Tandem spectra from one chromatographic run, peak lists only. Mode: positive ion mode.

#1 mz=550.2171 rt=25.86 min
91.058 = 102
149.109 = 103
149.940 = 150
151.023 = 103
168.924 = 109
221.094 = 393
222.049 = 369
223.040 = 405
224.094 = 129
225.004 = 181
226.038 = 174
226.997 = 180
239.003 = 604
239.936 = 656
241.153 = 351
241.992 = 287
296.094 = 114
297.122 = 156
299.096 = 250
300.000 = 336
301.053 = 230
356.023 = 115
356.888 = 630
357.928 = 189
370.108 = 162
371.032 = 197
372.004 = 223
384.403 = 523
384.822 = 1000
385.296 = 203
426.659 = 668
427.066 = 475
468.717 = 358
469.093 = 381
510.766 = 155
511.141 = 195

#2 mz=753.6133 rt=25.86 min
184.164 = 1000
185.040 = 284
185.995 = 118
570.648 = 51

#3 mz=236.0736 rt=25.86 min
44.961 = 51
55.896 = 65
56.947 = 294
58.066 = 121
58.991 = 79
71.023 = 40
76.937 = 88
85.881 = 21
94.986 = 475
102.126 = 71
105.110 = 86
107.051 = 48
133.061 = 50
135.056 = 34
141.008 = 485
159.011 = 78
162.045 = 26
171.046 = 24
178.131 = 30
179.071 = 121
180.167 = 343
217.794 = 27
218.160 = 34
219.072 = 1000

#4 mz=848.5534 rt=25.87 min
73.001 = 24
82.982 = 34
86.933 = 54
101.056 = 27
104.113 = 32
120.967 = 35
138.918 = 48
162.890 = 75
164.917 = 83
184.090 = 1000
185.122 = 85
188.877 = 33
198.089 = 121
239.210 = 25
284.999 = 52
294.696 = 26
298.940 = 32
314.329 = 37
315.161 = 34
359.206 = 67
387.428 = 31
414.083 = 29
429.014 = 54
432.865 = 22
441.426 = 48
496.050 = 22
506.380 = 82
513.904 = 27
547.023 = 35
554.483 = 32
568.709 = 30
570.701 = 58
666.462 = 40
667.440 = 104
791.306 = 23
791.731 = 111

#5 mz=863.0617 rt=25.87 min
86.051 = 253
86.938 = 25
124.947 = 30
163.062 = 71
165.082 = 31
184.036 = 1000
185.030 = 181
201.176 = 26
211.974 = 35
267.897 = 33
292.936 = 30
342.805 = 31
367.944 = 43
448.155 = 32
488.278 = 34
491.528 = 34
504.857 = 25
506.212 = 32
506.564 = 53
509.115 = 32
533.092 = 43
550.251 = 164
551.262 = 32
551.972 = 35
570.297 = 29
604.607 = 24
608.219 = 33
622.352 = 67
624.875 = 31
652.715 = 26
662.288 = 28
718.312 = 24
724.121 = 36
760.163 = 41
763.491 = 25
789.443 = 37

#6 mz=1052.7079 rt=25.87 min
86.073 = 60
123.142 = 37
135.033 = 62
173.206 = 45
183.909 = 91
223.095 = 68
253.234 = 39
264.222 = 1000
265.294 = 234
266.194 = 103
282.223 = 99
285.066 = 108
361.389 = 38
368.893 = 84
383.407 = 69
407.085 = 58
438.954 = 49
506.612 = 40
519.407 = 34
530.709 = 48
531.059 = 43
531.547 = 32
532.260 = 37
534.740 = 89
548.487 = 121
549.772 = 62
550.639 = 173
623.524 = 71
659.328 = 125
673.355 = 34
773.207 = 52
790.306 = 27
873.657 = 35
903.667 = 39
917.796 = 40
995.354 = 53

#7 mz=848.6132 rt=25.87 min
124.984 = 33
162.850 = 103
184.097 = 1000
185.088 = 121
186.023 = 26
198.020 = 177
571.527 = 36
597.512 = 23
627.522 = 28
665.380 = 67
789.557 = 153

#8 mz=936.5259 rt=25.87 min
86.058 = 425
184.019 = 270
191.070 = 83
219.098 = 88
238.985 = 124
242.805 = 112
244.086 = 304
255.059 = 89
257.121 = 86
271.903 = 97
285.090 = 118
286.821 = 118
287.166 = 94
287.991 = 247
295.177 = 107
353.904 = 122
422.980 = 82
447.110 = 111
506.399 = 1000
507.522 = 151
508.301 = 187
520.169 = 97
525.452 = 135
543.711 = 98
550.350 = 510
551.088 = 144
551.406 = 180
551.744 = 82
561.310 = 103
564.293 = 102
570.365 = 82
652.406 = 90
796.892 = 89
833.513 = 108
892.586 = 126
920.276 = 87

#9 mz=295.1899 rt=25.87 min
56.941 = 87
72.948 = 203
91.070 = 222
137.138 = 22
175.014 = 22
221.104 = 39
225.053 = 1000
226.970 = 174
277.190 = 27

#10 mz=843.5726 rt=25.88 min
81.049 = 32
86.047 = 137
95.032 = 38
125.095 = 27
146.887 = 114
184.070 = 1000
252.291 = 21
264.254 = 259
515.226 = 36
639.486 = 49
659.354 = 40
660.510 = 46
661.570 = 555
784.506 = 20
784.831 = 26
785.606 = 348

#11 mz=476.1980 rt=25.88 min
80.954 = 265
88.030 = 168
111.093 = 155
123.154 = 236
142.016 = 1000
149.010 = 390
149.923 = 161
162.904 = 150
166.928 = 241
168.963 = 187
170.050 = 172
184.075 = 275
202.094 = 369
221.999 = 229
223.062 = 396
225.091 = 251
225.792 = 196
226.119 = 162
226.999 = 230
240.009 = 408
241.191 = 308
284.250 = 241
284.998 = 235
296.998 = 381
298.026 = 329
300.024 = 402
301.076 = 498
301.959 = 313
302.369 = 166
338.106 = 182
356.054 = 321
367.084 = 239
371.005 = 168
372.038 = 558
420.322 = 396
423.309 = 437

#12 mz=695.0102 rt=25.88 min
120.981 = 336
327.303 = 207
359.023 = 185
386.982 = 423
387.707 = 214
401.046 = 292
426.268 = 278
427.918 = 270
428.695 = 294
429.767 = 218
441.120 = 154
442.686 = 223
444.759 = 176
452.003 = 156
470.864 = 945
476.769 = 168
486.043 = 224
505.589 = 263
510.827 = 192
512.973 = 1000
513.999 = 235
524.118 = 161
527.455 = 405
527.856 = 859
528.202 = 234
541.994 = 178
551.577 = 226
554.893 = 968
555.484 = 212
572.849 = 202
586.670 = 223
595.819 = 318
626.054 = 284
636.831 = 222
653.462 = 158
679.053 = 233

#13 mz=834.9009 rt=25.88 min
184.041 = 1000
185.031 = 621
185.927 = 239

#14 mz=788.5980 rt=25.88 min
86.106 = 85
146.872 = 47
184.084 = 1000
185.074 = 379
186.045 = 347
187.081 = 88
267.264 = 20
605.537 = 45
729.529 = 115

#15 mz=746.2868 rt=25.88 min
86.061 = 26
125.075 = 21
147.032 = 69
184.035 = 1000
185.050 = 185
185.954 = 24
286.315 = 147
287.323 = 269
601.518 = 30
623.576 = 180

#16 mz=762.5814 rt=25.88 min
86.094 = 57
184.146 = 1000
185.101 = 297
186.074 = 227
187.085 = 49

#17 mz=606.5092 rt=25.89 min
80.983 = 110
90.975 = 42
93.120 = 57
95.049 = 83
97.005 = 36
104.924 = 56
109.121 = 83
119.089 = 34
137.083 = 62
147.120 = 61
148.983 = 53
161.126 = 82
171.185 = 42
175.052 = 41
184.028 = 37
185.078 = 65
189.239 = 57
199.185 = 36
203.007 = 34
211.074 = 57
239.168 = 42
241.272 = 112
245.045 = 34
259.274 = 136
269.244 = 78
284.970 = 60
285.317 = 1000
287.209 = 122
311.244 = 61
313.228 = 486
333.317 = 59
335.246 = 62
337.230 = 149
361.338 = 141
550.540 = 33
571.456 = 259

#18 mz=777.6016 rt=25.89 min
80.993 = 71
83.046 = 100
86.050 = 279
86.994 = 103
97.055 = 52
109.048 = 60
121.101 = 74
125.008 = 58
146.946 = 768
148.037 = 72
148.962 = 61
184.073 = 854
185.158 = 185
186.161 = 57
207.856 = 68
273.274 = 52
286.205 = 85
298.822 = 48
300.267 = 298
393.399 = 40
470.794 = 43
516.973 = 47
570.600 = 159
571.498 = 177
572.667 = 500
592.561 = 222
593.569 = 340
594.539 = 1000
595.371 = 40
635.298 = 36
636.623 = 238
717.460 = 141
717.782 = 42
718.594 = 792
719.165 = 38
760.297 = 80

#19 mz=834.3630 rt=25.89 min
87.001 = 466
88.044 = 251
104.902 = 25
126.065 = 144
183.873 = 1000
506.386 = 46
524.437 = 74
550.397 = 43
651.588 = 44

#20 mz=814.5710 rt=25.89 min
86.056 = 98
87.051 = 32
124.993 = 28
146.968 = 55
183.991 = 1000
185.044 = 452
186.081 = 425
187.089 = 94
631.616 = 109
755.602 = 118

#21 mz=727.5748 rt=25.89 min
72.106 = 47
86.030 = 104
147.014 = 47
184.048 = 1000
184.996 = 21
543.535 = 30
544.542 = 268
545.120 = 21
586.625 = 20
667.542 = 36
668.524 = 284
669.020 = 32

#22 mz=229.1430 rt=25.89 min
54.963 = 170
57.039 = 77
67.020 = 45
69.034 = 340
69.976 = 36
71.053 = 71
72.982 = 37
83.014 = 88
83.995 = 27
85.116 = 48
97.001 = 71
99.080 = 29
100.072 = 1000
101.114 = 95
104.984 = 110
108.028 = 154
109.114 = 87
110.972 = 46
113.017 = 24
114.053 = 166
115.135 = 169
119.089 = 33
123.035 = 65
129.067 = 58
137.177 = 24
142.124 = 47
144.968 = 32
147.061 = 37
150.944 = 150
155.063 = 29
158.908 = 43
169.115 = 41
173.149 = 43
183.095 = 43
187.166 = 40
211.104 = 76

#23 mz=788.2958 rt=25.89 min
81.017 = 41
83.102 = 45
86.047 = 100
87.053 = 30
95.117 = 54
97.022 = 21
104.025 = 38
123.076 = 48
125.031 = 35
126.110 = 35
146.977 = 87
184.089 = 1000
184.988 = 419
186.082 = 352
187.056 = 90
188.136 = 36
280.209 = 22
293.289 = 22
310.183 = 39
312.313 = 711
312.755 = 89
329.273 = 27
441.143 = 24
489.954 = 34
521.984 = 32
523.087 = 46
534.354 = 32
575.615 = 25
584.533 = 47
605.517 = 30
606.540 = 167
648.677 = 59
730.681 = 293
771.606 = 24
772.247 = 256
772.795 = 36

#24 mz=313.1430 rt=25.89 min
54.950 = 397
55.929 = 70
57.010 = 383
66.990 = 40
68.993 = 226
71.006 = 301
81.064 = 340
81.961 = 80
83.001 = 127
91.032 = 471
91.958 = 184
93.014 = 158
95.086 = 109
97.071 = 257
98.988 = 55
100.978 = 37
105.073 = 52
107.073 = 90
111.059 = 126
121.056 = 540
131.113 = 68
139.104 = 1000
149.083 = 379
149.987 = 91
151.014 = 145
157.115 = 39
159.032 = 67
173.201 = 40
185.091 = 266
186.974 = 98
203.168 = 774
225.155 = 133
226.111 = 414
227.122 = 73
255.129 = 38
297.279 = 56

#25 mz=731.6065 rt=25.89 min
86.010 = 31
120.894 = 65
163.905 = 179
184.126 = 1000
185.030 = 170
570.649 = 173
592.645 = 246
690.623 = 87

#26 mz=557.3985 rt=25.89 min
82.975 = 53
86.037 = 31
89.039 = 31
95.021 = 67
109.084 = 44
109.935 = 31
121.063 = 38
122.115 = 34
149.006 = 25
201.237 = 31
211.219 = 23
224.864 = 32
245.268 = 34
257.076 = 164
258.197 = 100
266.069 = 80
277.211 = 131
278.988 = 33
285.114 = 83
311.177 = 42
312.278 = 57
312.899 = 44
333.037 = 274
339.402 = 39
340.375 = 93
371.273 = 33
389.331 = 847
441.786 = 27
445.252 = 840
501.279 = 462
501.716 = 113
522.551 = 1000
523.024 = 34
523.353 = 33
539.426 = 50
539.766 = 50

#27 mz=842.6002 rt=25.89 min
72.071 = 52
86.020 = 398
87.099 = 326
96.991 = 82
102.091 = 56
146.982 = 197
150.144 = 64
184.073 = 1000
185.059 = 362
185.892 = 137
186.195 = 123
208.974 = 59
212.159 = 85
243.224 = 69
252.049 = 79
268.039 = 92
275.942 = 49
305.070 = 54
308.972 = 49
323.192 = 52
359.401 = 65
364.172 = 50
427.297 = 80
451.054 = 56
478.345 = 132
507.571 = 100
524.208 = 123
525.210 = 87
525.843 = 56
556.463 = 62
563.143 = 90
657.450 = 236
658.538 = 749
711.463 = 53
768.662 = 54
782.572 = 602

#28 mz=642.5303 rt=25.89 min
67.075 = 181
71.012 = 48
83.099 = 76
83.939 = 20
84.980 = 110
97.119 = 66
109.015 = 49
113.095 = 80
132.854 = 31
144.931 = 33
193.181 = 25
211.160 = 58
239.264 = 35
282.198 = 21
337.359 = 26
356.336 = 28
366.394 = 22
369.302 = 354
369.768 = 32
383.277 = 31
397.089 = 280
397.413 = 439
397.900 = 29
403.232 = 29
425.146 = 121
425.478 = 137
467.334 = 22
495.529 = 1000
512.477 = 28
550.351 = 23
568.828 = 20
569.645 = 22
586.433 = 28
599.197 = 22
624.531 = 39

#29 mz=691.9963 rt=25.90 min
183.996 = 174
214.214 = 53
268.973 = 38
313.688 = 46
314.264 = 1000
381.893 = 88
396.742 = 132
398.050 = 58
408.782 = 33
424.913 = 103
438.718 = 47
439.878 = 44
462.844 = 78
464.799 = 35
465.950 = 84
466.866 = 42
481.905 = 162
504.896 = 43
506.522 = 49
509.025 = 124
511.558 = 42
512.681 = 53
522.781 = 69
523.134 = 74
523.903 = 78
536.981 = 46
540.914 = 87
549.716 = 140
550.084 = 237
551.069 = 50
563.585 = 45
582.060 = 49
590.810 = 39
631.845 = 119
675.400 = 976
676.011 = 62

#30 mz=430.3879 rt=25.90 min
57.000 = 163
73.015 = 60
81.024 = 69
91.036 = 52
99.000 = 66
111.041 = 68
123.166 = 150
143.110 = 67
149.125 = 123
150.048 = 61
163.118 = 187
164.060 = 104
165.070 = 1000
166.130 = 468
176.102 = 59
177.020 = 86
178.053 = 50
187.071 = 56
191.048 = 84
192.205 = 80
202.088 = 129
202.992 = 56
204.147 = 49
204.834 = 78
205.213 = 120
206.124 = 152
216.167 = 175
219.115 = 90
220.132 = 68
276.233 = 50
359.034 = 70
359.853 = 148
360.200 = 62
374.122 = 56
402.423 = 74
412.476 = 64

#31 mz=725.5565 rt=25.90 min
71.021 = 31
80.935 = 34
84.953 = 20
86.052 = 108
95.030 = 63
102.086 = 26
120.950 = 25
147.049 = 101
184.025 = 143
270.154 = 20
282.195 = 38
286.241 = 33
291.341 = 32
368.345 = 23
405.151 = 28
441.112 = 33
499.251 = 29
503.177 = 38
503.536 = 28
503.891 = 24
521.426 = 24
542.411 = 167
543.512 = 1000
544.023 = 39
544.594 = 21
585.617 = 90
666.960 = 42
667.525 = 844
667.957 = 52

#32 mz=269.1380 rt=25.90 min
54.932 = 433
56.958 = 1000
57.954 = 75
59.005 = 130
69.004 = 80
71.054 = 437
72.047 = 75
83.082 = 125
85.096 = 186
85.969 = 84
91.099 = 56
95.093 = 102
97.094 = 84
97.930 = 74
99.015 = 672
100.069 = 561
103.025 = 60
109.066 = 87
110.023 = 54
112.109 = 88
119.156 = 51
121.158 = 75
126.047 = 57
129.082 = 83
135.082 = 109
136.030 = 78
136.876 = 64
158.147 = 295
158.965 = 44
169.082 = 45
172.912 = 64
205.985 = 75
214.118 = 99
217.011 = 70
226.280 = 57
227.908 = 53

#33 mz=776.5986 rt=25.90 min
69.028 = 26
70.988 = 35
81.017 = 30
83.115 = 41
86.108 = 225
86.964 = 33
95.102 = 34
97.061 = 40
109.106 = 23
125.025 = 23
146.993 = 658
147.844 = 38
184.041 = 406
185.056 = 79
186.103 = 65
385.246 = 41
386.338 = 61
387.251 = 42
389.311 = 27
391.293 = 21
475.387 = 38
570.553 = 68
571.646 = 374
592.593 = 159
593.658 = 1000
635.567 = 94
716.548 = 50
717.573 = 572
718.245 = 26

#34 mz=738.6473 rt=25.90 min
86.043 = 59
184.095 = 1000
185.037 = 253
186.096 = 115
313.224 = 84
557.591 = 34
599.586 = 205
681.519 = 82

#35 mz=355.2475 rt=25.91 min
56.931 = 215
69.035 = 24
70.883 = 29
72.991 = 657
74.994 = 22
81.027 = 30
83.082 = 26
85.057 = 34
90.990 = 640
96.971 = 39
98.998 = 23
104.919 = 26
109.097 = 47
111.070 = 33
112.941 = 26
123.082 = 40
133.015 = 25
137.037 = 38
147.098 = 28
148.878 = 53
151.036 = 23
155.010 = 23
164.982 = 51
174.966 = 37
178.891 = 28
193.098 = 26
211.015 = 23
221.117 = 59
231.223 = 25
249.089 = 149
267.174 = 100
268.979 = 189
277.012 = 33
283.121 = 29
285.033 = 1000
295.146 = 46

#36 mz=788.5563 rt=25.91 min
86.104 = 71
124.986 = 22
146.963 = 29
184.066 = 1000
185.041 = 361
186.057 = 329
187.091 = 78
310.272 = 25
605.533 = 34
729.516 = 101

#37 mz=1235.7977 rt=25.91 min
120.836 = 83
150.996 = 78
172.038 = 213
184.067 = 332
236.208 = 317
254.106 = 115
264.333 = 1000
289.138 = 113
366.102 = 81
424.006 = 115
456.736 = 106
506.154 = 98
526.965 = 185
528.423 = 103
544.765 = 173
554.473 = 108
555.266 = 166
569.656 = 146
573.499 = 117
574.871 = 161
576.183 = 95
584.536 = 399
584.973 = 124
589.846 = 87
590.382 = 98
602.631 = 490
607.925 = 95
689.525 = 85
700.080 = 184
721.366 = 87
747.305 = 90
764.892 = 95
785.414 = 132
926.747 = 103
974.266 = 130
1099.825 = 82

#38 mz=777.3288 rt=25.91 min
69.023 = 88
71.079 = 62
83.117 = 140
86.057 = 188
87.059 = 103
93.070 = 72
94.982 = 110
97.132 = 138
111.115 = 51
120.914 = 61
146.911 = 672
147.930 = 73
148.944 = 115
183.985 = 864
185.050 = 140
208.068 = 153
286.292 = 326
286.778 = 56
300.367 = 480
355.142 = 75
385.767 = 60
390.089 = 54
469.844 = 77
511.710 = 74
570.554 = 70
571.631 = 108
572.640 = 503
592.619 = 111
593.158 = 61
593.623 = 252
594.531 = 1000
594.988 = 76
636.524 = 244
717.535 = 123
718.579 = 817
760.305 = 113

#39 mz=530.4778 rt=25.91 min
56.971 = 40
69.079 = 24
71.035 = 65
81.010 = 43
85.036 = 28
86.041 = 43
95.037 = 62
102.132 = 35
103.119 = 33
104.080 = 360
105.013 = 104
137.161 = 23
183.224 = 42
184.070 = 458
185.138 = 134
211.254 = 56
239.208 = 28
257.237 = 423
264.189 = 34
285.277 = 949
313.291 = 506
369.304 = 37
474.524 = 37
495.467 = 1000
512.366 = 134
513.166 = 26

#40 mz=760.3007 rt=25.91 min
86.102 = 44
184.148 = 1000
185.040 = 321
186.012 = 177
187.014 = 24

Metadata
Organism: Homo sapiens
Mass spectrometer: Orbitrap Eclipse
Method: MS/MS in quadrupole linear ion trap
Material: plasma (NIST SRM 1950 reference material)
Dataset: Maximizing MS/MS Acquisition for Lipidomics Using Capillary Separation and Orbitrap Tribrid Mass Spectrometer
